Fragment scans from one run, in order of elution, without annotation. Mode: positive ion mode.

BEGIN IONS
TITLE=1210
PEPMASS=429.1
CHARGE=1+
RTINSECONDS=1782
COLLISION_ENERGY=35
318.9 7
341.1 100
358.6 13
410.2 7
411.1 11
END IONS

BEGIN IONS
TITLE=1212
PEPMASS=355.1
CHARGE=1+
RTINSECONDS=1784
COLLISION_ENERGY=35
267.0 100
285.0 19
337.1 6
339.2 4
END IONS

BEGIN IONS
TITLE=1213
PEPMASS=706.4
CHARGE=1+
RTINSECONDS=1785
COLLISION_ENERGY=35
263.2 9
331.2 12
376.2 27
461.2 11
488.7 6
489.3 35
495.0 36
496.2 7
497.3 9
529.4 9
545.2 16
599.2 7
600.3 14
617.4 59
670.4 6
671.4 9
688.0 28
689.1 100
END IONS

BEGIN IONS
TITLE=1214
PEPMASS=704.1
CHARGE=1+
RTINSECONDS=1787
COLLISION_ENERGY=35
234.1 13
260.1 8
332.1 21
334.2 16
443.0 9
492.5 8
493.2 64
495.1 49
527.2 39
543.2 100
544.2 8
569.2 13
597.3 13
645.2 10
659.0 8
685.5 23
686.3 27
687.2 57
END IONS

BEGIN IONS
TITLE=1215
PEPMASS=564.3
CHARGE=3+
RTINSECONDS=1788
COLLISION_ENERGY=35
270.6 11
368.8 44
403.4 14
464.3 17
469.4 12
478.5 12
491.4 13
526.3 44
540.4 29
543.7 19
545.8 25
546.7 13
552.8 12
617.3 14
736.5 100
737.5 29
856.5 14
955.6 27
END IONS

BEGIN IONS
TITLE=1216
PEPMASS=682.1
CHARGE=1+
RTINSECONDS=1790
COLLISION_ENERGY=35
278.1 9
454.1 41
470.5 15
471.2 47
525.3 20
567.0 10
568.1 18
637.2 19
645.4 11
647.2 16
648.2 10
651.8 10
662.0 14
663.3 57
664.2 100
665.2 81
666.5 12
672.6 32
END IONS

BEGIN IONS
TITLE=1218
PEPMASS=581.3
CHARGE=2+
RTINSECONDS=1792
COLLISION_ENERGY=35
187.2 8
204.2 11
286.1 11
390.3 21
415.3 7
488.4 33
519.3 17
563.4 6
632.5 8
643.3 10
747.4 38
772.5 16
859.6 6
876.6 100
940.4 21
958.7 10
975.7 23
1015.4 5
END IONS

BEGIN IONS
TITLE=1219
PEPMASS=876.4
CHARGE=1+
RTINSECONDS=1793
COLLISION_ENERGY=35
303.3 3
390.2 11
413.2 7
526.2 6
538.3 4
556.3 4
632.5 37
637.3 5
655.5 7
673.4 4
747.5 4
840.5 6
858.5 100
END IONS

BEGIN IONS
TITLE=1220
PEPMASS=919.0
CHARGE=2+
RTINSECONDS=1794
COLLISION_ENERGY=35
361.3 44
658.5 100
659.6 22
811.8 20
900.9 60
901.7 41
1102.7 77
1103.8 35
1161.6 27
1162.6 21
1173.7 29
1179.7 48
1274.7 22
1361.8 29
1458.7 25
1459.8 38
1476.8 67
1477.8 27
END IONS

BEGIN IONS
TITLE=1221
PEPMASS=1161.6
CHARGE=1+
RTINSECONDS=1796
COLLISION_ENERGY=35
355.1 19
390.4 27
454.2 32
519.4 19
632.5 49
643.5 23
698.4 65
747.5 33
772.3 30
811.6 21
841.4 42
859.5 26
876.6 16
940.6 33
1046.6 100
1125.6 17
1143.6 96
1144.8 83
END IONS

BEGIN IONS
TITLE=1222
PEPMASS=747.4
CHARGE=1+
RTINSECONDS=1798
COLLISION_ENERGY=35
229.0 12
303.3 22
358.2 12
389.2 13
390.3 78
397.1 14
427.1 53
445.2 19
498.3 21
501.3 15
519.4 22
526.2 52
544.4 10
583.4 20
632.5 100
711.4 18
729.4 87
730.5 65
END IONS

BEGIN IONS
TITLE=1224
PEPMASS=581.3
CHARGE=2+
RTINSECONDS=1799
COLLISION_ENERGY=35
187.1 7
204.1 10
286.1 10
390.3 20
415.2 7
488.3 36
519.4 17
562.7 5
563.5 6
632.4 9
643.5 8
747.5 38
772.4 18
858.6 6
876.5 100
940.5 21
958.6 10
975.7 25
END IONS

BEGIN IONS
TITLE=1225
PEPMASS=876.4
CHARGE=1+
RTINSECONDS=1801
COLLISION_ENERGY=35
390.4 10
413.3 6
469.2 3
526.4 4
556.2 4
632.5 38
637.3 5
655.6 6
673.5 4
747.5 4
840.4 5
858.5 100
END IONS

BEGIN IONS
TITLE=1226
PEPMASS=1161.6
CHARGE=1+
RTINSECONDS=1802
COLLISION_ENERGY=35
355.1 20
390.4 22
454.0 34
632.5 47
643.4 21
698.2 50
747.5 28
754.3 18
772.3 28
811.1 19
841.3 39
859.5 30
940.5 39
975.7 18
1046.7 100
1143.1 26
1143.9 76
1144.8 65
END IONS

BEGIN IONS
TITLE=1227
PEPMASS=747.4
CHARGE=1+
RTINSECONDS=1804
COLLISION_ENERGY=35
303.3 13
355.2 13
389.1 21
390.3 85
397.2 20
412.2 19
427.1 60
445.2 21
501.4 13
519.4 27
526.3 52
544.3 14
583.5 16
632.5 100
711.3 17
728.8 64
729.5 84
730.4 63
END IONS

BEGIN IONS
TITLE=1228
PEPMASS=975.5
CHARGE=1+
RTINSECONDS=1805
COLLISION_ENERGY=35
390.4 50
487.1 17
512.3 50
519.3 14
526.3 18
552.3 13
625.2 26
632.5 82
655.4 28
673.4 25
709.5 15
747.6 47
754.4 26
875.1 13
929.3 15
939.4 24
956.5 34
957.4 100
END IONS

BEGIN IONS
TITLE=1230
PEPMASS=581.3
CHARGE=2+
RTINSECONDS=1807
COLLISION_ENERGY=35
187.1 6
204.1 11
286.1 12
390.3 20
415.2 9
488.3 37
519.4 16
563.3 7
632.5 10
643.5 8
747.5 37
772.4 19
859.4 5
876.5 100
940.3 24
958.5 12
975.6 26
1015.5 6
END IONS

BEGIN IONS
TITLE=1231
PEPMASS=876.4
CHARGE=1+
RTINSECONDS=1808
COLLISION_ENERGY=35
390.3 12
413.2 8
469.2 4
526.2 6
538.2 5
632.4 42
637.3 4
655.4 7
673.4 3
747.4 4
806.4 3
820.1 4
840.6 5
858.5 100
END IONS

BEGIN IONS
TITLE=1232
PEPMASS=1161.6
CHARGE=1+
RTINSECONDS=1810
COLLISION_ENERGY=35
390.4 27
454.2 38
583.3 23
632.5 57
643.4 21
698.5 52
747.6 29
772.5 34
811.2 28
841.6 29
859.5 27
876.6 23
940.5 62
1046.6 100
1125.7 28
1142.9 29
1143.7 74
1144.7 74
END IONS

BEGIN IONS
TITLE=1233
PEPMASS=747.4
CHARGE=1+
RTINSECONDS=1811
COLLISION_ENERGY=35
229.1 10
303.4 16
358.2 12
389.2 10
390.3 69
397.2 17
427.2 39
445.3 12
498.2 18
519.4 16
526.3 40
632.5 100
710.8 10
711.5 11
727.3 10
728.8 43
729.6 74
730.5 47
END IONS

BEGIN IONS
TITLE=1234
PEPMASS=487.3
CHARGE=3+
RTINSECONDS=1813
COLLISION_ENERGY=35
278.8 41
357.3 29
374.2 23
390.3 70
397.3 21
414.7 60
457.5 43
468.3 38
469.2 89
470.2 27
471.3 48
519.4 100
584.6 50
632.5 25
674.0 42
713.4 24
747.5 76
828.6 26
END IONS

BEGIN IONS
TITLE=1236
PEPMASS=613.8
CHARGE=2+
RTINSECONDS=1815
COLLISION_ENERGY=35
424.3 42
499.1 16
504.3 18
517.7 14
518.3 34
553.4 28
577.4 15
592.1 15
593.1 34
595.1 84
596.1 49
604.1 100
604.9 28
709.6 66
780.5 42
927.7 21
1042.7 27
1080.3 13
END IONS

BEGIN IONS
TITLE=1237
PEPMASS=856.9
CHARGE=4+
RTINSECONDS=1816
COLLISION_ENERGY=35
513.4 11
647.3 5
783.3 7
787.9 100
805.5 5
838.6 4
839.5 5
874.6 13
879.1 8
898.3 11
927.2 21
951.0 16
971.7 5
974.5 7
1050.2 16
1055.3 4
END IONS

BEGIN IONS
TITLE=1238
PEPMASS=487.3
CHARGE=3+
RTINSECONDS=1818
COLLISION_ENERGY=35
278.8 54
357.2 25
390.3 55
414.9 69
451.1 19
457.3 29
468.4 20
469.2 63
470.2 19
471.3 43
519.4 100
584.4 34
632.5 24
674.2 37
713.5 23
747.5 57
828.7 24
876.5 21
END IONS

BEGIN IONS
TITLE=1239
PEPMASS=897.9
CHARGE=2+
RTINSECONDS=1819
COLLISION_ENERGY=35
752.4 36
770.5 30
775.6 33
783.9 37
789.9 47
798.7 73
807.6 90
808.3 51
828.3 37
862.4 46
866.7 44
870.7 34
875.6 30
880.1 100
880.9 87
1265.5 71
1266.8 37
1428.7 61
END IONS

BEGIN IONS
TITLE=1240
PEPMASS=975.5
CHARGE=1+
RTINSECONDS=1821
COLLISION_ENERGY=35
390.3 40
512.3 39
513.5 26
514.5 17
625.3 43
632.4 55
655.5 24
673.5 23
747.6 48
754.5 42
927.7 18
929.5 21
934.9 18
939.7 26
952.9 26
956.7 54
957.6 100
958.6 36
END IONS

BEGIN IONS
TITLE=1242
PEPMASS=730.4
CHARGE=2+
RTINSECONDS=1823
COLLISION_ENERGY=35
414.3 27
584.5 48
632.5 45
645.5 63
674.1 49
711.5 23
712.5 85
713.4 69
747.5 34
828.6 24
876.5 100
877.6 23
975.6 60
1046.6 57
1047.6 25
1070.7 26
1161.7 71
1256.8 37
END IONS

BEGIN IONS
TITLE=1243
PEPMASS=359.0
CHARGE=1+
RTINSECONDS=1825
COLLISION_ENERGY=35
175.1 6
201.1 7
229.1 12
245.2 8
268.1 5
269.1 14
270.1 17
271.1 7
288.1 5
315.1 8
324.3 4
326.9 9
330.0 6
340.3 29
341.1 100
342.2 8
343.0 7
358.8 8
END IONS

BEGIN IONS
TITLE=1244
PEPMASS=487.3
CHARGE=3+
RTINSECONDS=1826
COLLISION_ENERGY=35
278.7 60
357.3 34
390.3 41
397.3 27
414.7 55
451.2 22
457.5 42
467.2 23
468.6 59
469.2 100
470.2 26
471.3 32
519.3 98
584.4 41
632.5 36
674.0 28
747.4 58
876.5 26
END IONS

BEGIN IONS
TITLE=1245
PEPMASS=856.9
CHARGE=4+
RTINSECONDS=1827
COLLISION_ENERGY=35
513.4 12
647.3 5
783.4 6
787.3 12
787.9 100
805.4 6
838.8 5
839.8 5
874.5 20
878.9 8
898.2 14
927.1 19
927.7 8
951.1 17
974.8 13
1049.6 7
1050.2 11
1055.0 7
END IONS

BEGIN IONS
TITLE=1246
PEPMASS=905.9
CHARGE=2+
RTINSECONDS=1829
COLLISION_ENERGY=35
447.4 11
631.4 20
688.5 11
706.6 8
775.5 38
776.5 12
791.5 9
792.4 9
793.5 17
887.3 44
888.4 100
889.5 10
1000.6 22
1001.6 13
1018.4 15
1019.6 8
1144.5 10
1162.4 7
END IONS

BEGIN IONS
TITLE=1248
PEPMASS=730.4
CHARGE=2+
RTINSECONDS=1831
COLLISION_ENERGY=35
414.4 22
584.4 35
632.4 39
645.4 45
646.0 25
674.0 38
710.3 24
711.7 36
712.4 54
713.3 65
828.5 28
876.6 100
975.6 44
1046.6 61
1070.7 29
1161.7 56
1162.7 22
1256.7 32
END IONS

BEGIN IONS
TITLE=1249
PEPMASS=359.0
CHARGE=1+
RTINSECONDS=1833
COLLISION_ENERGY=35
175.1 6
201.2 5
228.6 4
229.3 7
245.1 5
268.0 6
269.0 12
270.1 22
271.1 6
287.1 4
288.1 4
327.0 9
339.1 4
340.3 22
341.1 100
342.1 6
343.1 7
359.1 7
END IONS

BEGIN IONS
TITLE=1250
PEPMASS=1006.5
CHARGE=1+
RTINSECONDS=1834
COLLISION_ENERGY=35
389.3 12
488.4 11
557.3 7
656.5 39
670.4 17
674.4 9
688.5 14
725.3 15
743.4 6
803.5 9
820.5 100
838.4 40
856.6 20
874.6 12
985.3 29
987.6 5
988.5 16
989.6 12
END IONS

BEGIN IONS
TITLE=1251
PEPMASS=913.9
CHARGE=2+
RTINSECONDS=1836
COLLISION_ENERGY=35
447.4 25
704.4 27
720.6 35
722.4 26
789.5 24
791.4 56
807.0 27
807.6 62
808.6 28
809.5 72
887.1 25
887.8 26
895.0 56
895.9 100
896.6 48
1000.5 76
1018.5 35
1105.5 24
END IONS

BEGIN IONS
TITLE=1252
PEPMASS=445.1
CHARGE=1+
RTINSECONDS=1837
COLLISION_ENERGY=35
199.1 5
330.1 4
341.1 18
351.2 4
373.2 5
399.0 10
399.8 4
401.2 7
408.7 4
409.4 7
410.3 7
416.6 5
425.1 10
426.5 33
427.2 77
428.4 35
429.2 100
436.7 5
END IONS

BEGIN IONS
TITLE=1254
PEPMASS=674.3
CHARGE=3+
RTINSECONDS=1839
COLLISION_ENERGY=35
428.5 4
460.3 9
469.4 5
542.5 11
574.6 12
606.5 16
647.3 7
653.4 100
656.2 5
735.5 16
736.5 5
776.9 5
848.4 6
874.5 17
875.5 6
1102.7 11
1103.7 5
1173.7 9
END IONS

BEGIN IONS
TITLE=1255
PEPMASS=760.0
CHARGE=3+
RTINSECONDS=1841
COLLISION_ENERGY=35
614.4 10
620.5 8
630.4 100
670.5 10
687.0 20
693.0 12
713.3 7
731.6 10
739.7 50
741.6 13
742.6 15
748.4 28
749.5 9
857.8 10
901.3 23
974.9 52
1030.0 12
1038.9 36
END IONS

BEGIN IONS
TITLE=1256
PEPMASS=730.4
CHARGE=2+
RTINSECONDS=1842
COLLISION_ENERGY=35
409.1 27
414.3 33
485.2 34
584.5 53
632.5 40
645.5 75
674.2 40
711.6 35
712.4 66
713.3 70
747.5 28
828.6 31
876.6 100
975.6 58
1046.6 68
1161.8 72
1162.7 27
1256.7 31
END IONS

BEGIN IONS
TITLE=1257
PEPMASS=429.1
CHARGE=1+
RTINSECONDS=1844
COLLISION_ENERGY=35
318.9 6
341.1 100
358.6 11
410.2 7
411.1 10
END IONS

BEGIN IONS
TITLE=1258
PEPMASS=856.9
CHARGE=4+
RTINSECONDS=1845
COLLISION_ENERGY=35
513.5 11
543.4 3
647.4 3
783.6 6
787.8 100
805.4 8
838.5 6
839.4 8
840.4 3
874.4 12
879.1 6
898.2 13
926.8 7
927.4 14
950.9 14
971.6 6
974.5 5
1050.0 16
END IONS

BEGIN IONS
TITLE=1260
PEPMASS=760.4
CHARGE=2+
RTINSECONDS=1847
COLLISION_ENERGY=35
485.3 5
614.4 10
621.5 4
630.4 100
713.4 5
739.8 4
784.5 4
906.5 5
912.7 5
974.9 3
1035.7 3
1259.7 9
END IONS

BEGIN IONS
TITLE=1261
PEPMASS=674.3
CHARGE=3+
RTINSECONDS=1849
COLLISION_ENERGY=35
428.4 6
460.3 13
542.5 14
551.9 7
574.3 8
606.4 17
647.2 8
653.3 100
655.2 7
656.0 10
662.9 7
735.5 20
759.5 7
848.6 9
874.5 21
919.6 6
1102.6 14
1173.7 10
END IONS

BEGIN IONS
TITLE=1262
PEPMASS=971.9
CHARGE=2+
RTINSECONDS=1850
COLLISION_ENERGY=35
722.6 38
730.3 10
809.6 100
810.6 22
922.6 34
953.9 25
954.6 45
1035.7 11
1116.7 32
1134.6 25
1135.5 11
1195.8 24
1203.7 10
1221.7 11
1324.8 20
1464.8 11
1482.8 27
1554.0 16
END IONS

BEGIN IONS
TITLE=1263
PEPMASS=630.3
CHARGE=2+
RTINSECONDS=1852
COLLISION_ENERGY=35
483.3 38
485.4 22
501.3 68
514.5 22
547.4 18
583.9 17
586.2 15
598.4 75
602.4 78
611.6 60
612.4 100
613.4 22
614.4 47
620.7 20
713.5 45
784.5 42
912.6 20
1075.7 33
END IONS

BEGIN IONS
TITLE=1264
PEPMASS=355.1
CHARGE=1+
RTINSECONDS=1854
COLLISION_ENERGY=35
267.0 100
284.9 19
337.2 5
339.1 5
END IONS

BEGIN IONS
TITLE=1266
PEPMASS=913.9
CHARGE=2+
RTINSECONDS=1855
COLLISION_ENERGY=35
704.4 10
722.5 13
791.5 47
807.5 6
808.7 5
809.6 39
887.4 28
891.2 8
894.9 6
896.0 100
896.7 11
904.6 9
1000.0 6
1000.6 30
1017.9 6
1018.6 21
1087.6 9
1105.5 10
END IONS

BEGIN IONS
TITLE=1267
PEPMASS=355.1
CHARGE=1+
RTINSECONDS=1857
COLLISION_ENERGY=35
267.0 100
284.9 18
337.1 6
339.1 5
END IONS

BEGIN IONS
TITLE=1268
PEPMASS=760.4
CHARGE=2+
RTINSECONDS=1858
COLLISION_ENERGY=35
485.3 4
614.3 9
621.6 3
630.5 100
687.0 7
693.0 5
713.4 5
719.8 4
739.7 12
742.2 9
748.4 7
784.4 5
901.4 7
906.5 5
912.7 5
975.0 12
1038.9 8
1259.7 6
END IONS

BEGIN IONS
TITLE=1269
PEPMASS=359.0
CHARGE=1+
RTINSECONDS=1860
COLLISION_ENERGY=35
175.1 5
229.1 6
245.1 5
268.2 6
269.1 13
270.0 18
271.1 6
287.2 5
313.2 4
315.1 5
323.0 4
327.1 6
339.3 6
340.3 22
341.0 100
342.2 10
343.3 7
358.8 10
END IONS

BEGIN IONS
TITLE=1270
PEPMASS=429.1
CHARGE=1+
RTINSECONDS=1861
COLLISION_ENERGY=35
318.9 5
341.0 100
358.2 8
358.9 4
410.1 6
411.1 9
END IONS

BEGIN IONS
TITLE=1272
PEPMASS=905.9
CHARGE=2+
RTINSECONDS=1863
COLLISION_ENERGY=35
631.4 36
688.5 5
706.5 10
774.4 4
775.5 8
791.5 5
793.0 13
793.6 19
879.0 8
886.9 8
887.9 100
1000.5 15
1018.5 9
1019.7 4
1087.5 4
1105.5 4
1144.6 18
1162.5 21
END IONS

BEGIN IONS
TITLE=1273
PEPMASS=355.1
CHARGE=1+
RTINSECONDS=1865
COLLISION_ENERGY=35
267.0 100
284.9 18
337.0 7
339.1 5
END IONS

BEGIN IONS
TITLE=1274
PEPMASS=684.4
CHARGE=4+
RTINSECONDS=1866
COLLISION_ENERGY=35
429.1 14
570.4 16
574.0 13
579.4 15
587.9 18
622.6 13
631.5 100
644.6 14
649.3 19
663.9 17
666.2 75
667.2 65
672.0 22
675.2 14
724.5 70
725.2 14
737.6 25
781.2 71
END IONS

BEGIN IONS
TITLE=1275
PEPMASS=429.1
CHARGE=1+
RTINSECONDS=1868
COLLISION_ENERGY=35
319.0 6
341.1 100
358.8 10
410.3 6
411.1 8
END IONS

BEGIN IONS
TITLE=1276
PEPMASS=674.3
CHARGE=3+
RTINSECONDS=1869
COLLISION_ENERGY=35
460.4 13
542.4 12
574.6 14
587.5 9
606.3 18
647.1 9
653.3 100
653.9 20
656.2 24
657.1 8
662.4 10
665.2 14
735.5 19
777.2 9
850.7 8
874.5 24
1102.7 16
1173.7 12
END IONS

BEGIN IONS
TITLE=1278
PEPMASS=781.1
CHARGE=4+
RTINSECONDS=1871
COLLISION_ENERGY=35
446.3 5
686.1 5
719.7 6
758.2 4
761.9 8
763.8 5
768.3 15
845.1 7
892.8 10
898.0 4
898.6 38
931.1 9
931.7 22
959.4 14
964.3 4
965.3 100
1028.5 6
1136.5 6
END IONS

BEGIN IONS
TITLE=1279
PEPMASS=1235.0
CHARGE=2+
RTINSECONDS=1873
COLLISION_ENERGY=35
659.1 8
730.2 17
756.1 8
801.2 9
870.6 6
906.0 5
1001.4 4
1010.4 17
1019.3 100
1098.7 9
1099.6 4
1217.8 4
1493.8 6
1510.8 50
1512.0 25
1581.8 6
1668.8 9
1669.8 5
END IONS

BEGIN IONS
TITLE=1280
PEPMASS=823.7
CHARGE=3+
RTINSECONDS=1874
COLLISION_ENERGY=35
673.8 18
679.9 41
708.4 71
709.4 9
730.2 19
756.1 100
791.5 44
801.3 38
805.3 29
806.3 39
807.3 7
835.5 11
861.9 10
870.6 39
888.3 11
906.0 10
941.1 23
1019.0 9
END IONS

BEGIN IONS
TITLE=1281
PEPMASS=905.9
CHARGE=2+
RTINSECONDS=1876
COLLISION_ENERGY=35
447.3 21
631.4 40
647.6 10
706.5 11
755.9 10
774.4 11
775.6 10
791.6 17
792.5 13
793.5 29
879.1 12
887.4 72
888.1 100
1000.5 33
1018.5 13
1087.6 8
1144.6 25
1162.6 19
END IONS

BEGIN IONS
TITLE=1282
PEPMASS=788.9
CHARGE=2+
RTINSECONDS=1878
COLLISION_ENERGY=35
408.3 12
454.1 9
472.3 10
490.4 10
514.5 6
521.3 10
595.0 7
679.1 7
691.5 12
770.5 12
771.4 19
874.5 7
875.3 11
891.5 10
974.8 8
1087.7 100
1151.7 7
1188.9 31
END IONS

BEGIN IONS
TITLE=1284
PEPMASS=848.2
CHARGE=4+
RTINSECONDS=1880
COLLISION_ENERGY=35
710.1 5
745.5 10
746.2 4
778.0 8
782.5 14
795.3 7
837.1 5
868.8 5
924.3 9
943.2 63
954.7 12
955.3 9
971.1 4
976.9 90
1004.1 9
1009.9 96
1037.1 6
1043.0 100
END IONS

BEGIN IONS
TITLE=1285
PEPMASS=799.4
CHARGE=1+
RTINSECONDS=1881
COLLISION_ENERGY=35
342.1 7
455.2 9
458.3 5
554.3 6
570.4 13
571.4 9
639.3 8
656.5 7
666.7 22
667.5 48
683.8 6
684.4 100
763.1 7
764.3 8
780.7 15
781.5 23
782.4 80
783.7 7
END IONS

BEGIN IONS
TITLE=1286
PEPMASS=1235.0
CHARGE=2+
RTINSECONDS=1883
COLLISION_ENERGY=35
659.5 6
730.4 20
801.3 15
906.1 17
1010.4 21
1019.0 100
1019.7 58
1098.6 12
1216.8 7
1217.6 9
1510.3 8
1510.9 82
1511.9 35
1581.8 9
1582.9 8
1668.9 11
1670.1 7
1739.8 7
END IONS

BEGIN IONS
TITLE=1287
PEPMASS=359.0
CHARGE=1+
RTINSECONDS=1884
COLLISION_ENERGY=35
175.1 5
245.0 4
268.1 9
269.0 15
270.0 21
271.0 10
313.2 6
314.3 4
315.2 5
323.1 5
327.0 13
330.2 6
339.1 6
340.3 32
341.1 100
342.2 9
343.1 6
359.1 5
END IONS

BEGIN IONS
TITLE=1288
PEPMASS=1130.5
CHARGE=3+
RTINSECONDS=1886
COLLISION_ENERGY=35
488.1 37
602.0 14
868.8 41
955.0 17
977.1 26
1004.2 14
1010.0 13
1068.2 11
1068.9 12
1095.0 12
1103.5 10
1104.2 22
1109.6 96
1110.2 100
1255.1 12
1432.8 15
1464.8 15
1465.5 13
END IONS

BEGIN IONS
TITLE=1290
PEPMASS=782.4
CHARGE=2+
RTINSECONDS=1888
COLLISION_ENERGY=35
514.2 25
642.4 23
647.6 24
667.5 40
725.0 22
757.7 25
758.6 18
898.6 26
917.5 18
922.6 68
965.1 36
965.8 33
1033.7 18
1050.6 66
1175.6 18
1179.7 100
1250.8 46
1417.7 20
END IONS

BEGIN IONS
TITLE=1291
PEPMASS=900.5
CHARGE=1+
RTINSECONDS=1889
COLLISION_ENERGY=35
455.2 11
552.3 8
553.5 7
554.3 7
559.5 13
570.3 6
639.4 7
649.2 9
666.6 15
667.4 61
672.4 22
684.4 100
764.4 9
781.5 9
865.4 20
881.8 14
882.6 60
883.5 39
END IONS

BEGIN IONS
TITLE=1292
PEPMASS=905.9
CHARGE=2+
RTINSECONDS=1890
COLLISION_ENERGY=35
447.3 13
631.6 9
706.5 36
774.5 8
775.5 13
791.6 8
792.6 12
793.5 100
887.4 52
888.2 63
982.6 9
1000.5 38
1018.5 20
1019.7 16
1087.6 11
1105.5 6
1144.6 7
1162.5 7
END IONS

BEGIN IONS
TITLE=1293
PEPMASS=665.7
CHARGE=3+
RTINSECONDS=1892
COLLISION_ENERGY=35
367.3 5
395.2 7
528.3 9
551.3 5
555.4 6
604.8 6
606.1 8
618.9 5
629.0 5
644.9 5
647.1 27
648.3 18
656.2 14
712.1 100
713.1 8
791.4 30
792.2 51
876.9 19
END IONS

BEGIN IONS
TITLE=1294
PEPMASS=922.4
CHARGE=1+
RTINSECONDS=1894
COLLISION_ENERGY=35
369.9 7
389.3 7
500.5 7
592.5 46
647.4 11
706.6 27
745.6 10
789.6 9
806.9 11
807.6 84
809.6 12
821.6 22
860.6 42
878.5 15
887.5 11
903.6 12
904.5 100
905.6 34
END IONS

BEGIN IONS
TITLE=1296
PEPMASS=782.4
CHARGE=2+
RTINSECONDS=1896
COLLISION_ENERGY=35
514.3 24
518.4 17
642.4 23
647.4 29
667.6 41
725.0 20
757.5 23
758.5 22
898.6 21
917.5 17
922.6 64
931.7 18
965.3 47
1050.6 70
1175.5 20
1179.7 100
1250.6 50
1417.6 18
END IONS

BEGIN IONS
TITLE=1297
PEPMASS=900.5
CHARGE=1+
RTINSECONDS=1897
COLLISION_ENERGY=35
342.2 8
455.1 9
552.3 11
554.3 10
559.4 18
639.4 7
649.5 9
666.7 31
667.4 58
672.3 30
683.8 12
684.4 100
764.5 12
781.4 21
865.2 26
881.6 17
882.5 80
883.5 52
END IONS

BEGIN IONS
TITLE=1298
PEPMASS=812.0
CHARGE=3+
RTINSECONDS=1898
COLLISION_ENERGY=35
684.7 9
730.1 21
746.0 12
755.1 15
792.4 10
794.8 33
800.6 32
866.3 8
923.3 17
994.9 14
1003.1 51
1003.8 32
1052.9 60
1094.1 9
1094.8 11
1103.1 89
1103.8 100
1107.4 16
END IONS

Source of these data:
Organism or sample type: Homo sapiens
Acquired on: Thermo LTQ XL
Sample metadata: method: gel loaded with 2ug_Protein; material: sweat; treatment: exercise on treadmill; fraction: gel slice K; chromatography: Reversed phase; Easy-Spray PepMap 50µm x 150µm, 100Å, 2µm
Dataset: The in-gel proteomic characterization of exercise-induced sweat - (part III)
